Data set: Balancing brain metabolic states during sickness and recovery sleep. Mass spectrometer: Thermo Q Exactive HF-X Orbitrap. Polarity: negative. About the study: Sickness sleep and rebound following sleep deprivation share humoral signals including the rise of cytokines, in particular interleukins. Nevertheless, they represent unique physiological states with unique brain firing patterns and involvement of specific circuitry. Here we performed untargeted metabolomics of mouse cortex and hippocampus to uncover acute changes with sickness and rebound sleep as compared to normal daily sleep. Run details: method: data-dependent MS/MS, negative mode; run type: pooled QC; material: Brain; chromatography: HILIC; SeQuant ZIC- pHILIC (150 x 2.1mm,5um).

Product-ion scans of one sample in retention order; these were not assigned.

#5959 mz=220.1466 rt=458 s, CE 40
55.0363	1
78.9591	2
107.9360	1
128.9854	3
148.0528	5
192.8143	1
205.1234	28
213.9235	1
220.1471	100

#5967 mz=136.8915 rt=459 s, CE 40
78.9590	2
84.0269	2
93.0345	14
93.0452	3
99.9257	4
108.0222	3
136.8916	100

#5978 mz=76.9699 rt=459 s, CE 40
59.9669	2
59.9849	1
76.9699	100

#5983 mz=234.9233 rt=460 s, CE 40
78.9588	3
99.9257	5
156.8945	10
156.9359	9
177.0919	4
178.0993	7
190.8488	22
205.1227	9
208.8587	7
216.8624	5
216.9123	31
220.1468	91
234.9233	100

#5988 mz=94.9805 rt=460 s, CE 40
77.9695	100
78.9588	3

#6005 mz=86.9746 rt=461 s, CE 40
59.0136	21
72.9930	20
78.9589	100

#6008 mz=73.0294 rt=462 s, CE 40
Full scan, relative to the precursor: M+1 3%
72.9930	5
73.0294	100

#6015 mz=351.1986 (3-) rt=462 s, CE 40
75.0128	3
99.0547	4
116.9284	36
127.0769	4
146.0823	6
172.0703	15
190.0938	100
194.9054	3
228.3920	7
304.2850	3

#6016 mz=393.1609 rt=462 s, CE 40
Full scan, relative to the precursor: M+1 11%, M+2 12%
56.9297	3
72.0089	4
79.9571	3
121.0566	8
165.0462	20
166.0539	34
180.0667	11
182.0732	100
190.0933	9
196.0642	13
376.6547	3

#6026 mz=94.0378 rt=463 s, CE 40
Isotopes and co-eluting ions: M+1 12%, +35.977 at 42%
66.0350	5
76.9700	100
94.0377	56

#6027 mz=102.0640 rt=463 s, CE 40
59.0136	10
70.0816	8
73.0294	100
102.0637	86

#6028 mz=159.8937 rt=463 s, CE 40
59.0136	47
90.9086	1
113.9259	7
129.0394	2
142.0699	6
142.8909	6
159.8937	100
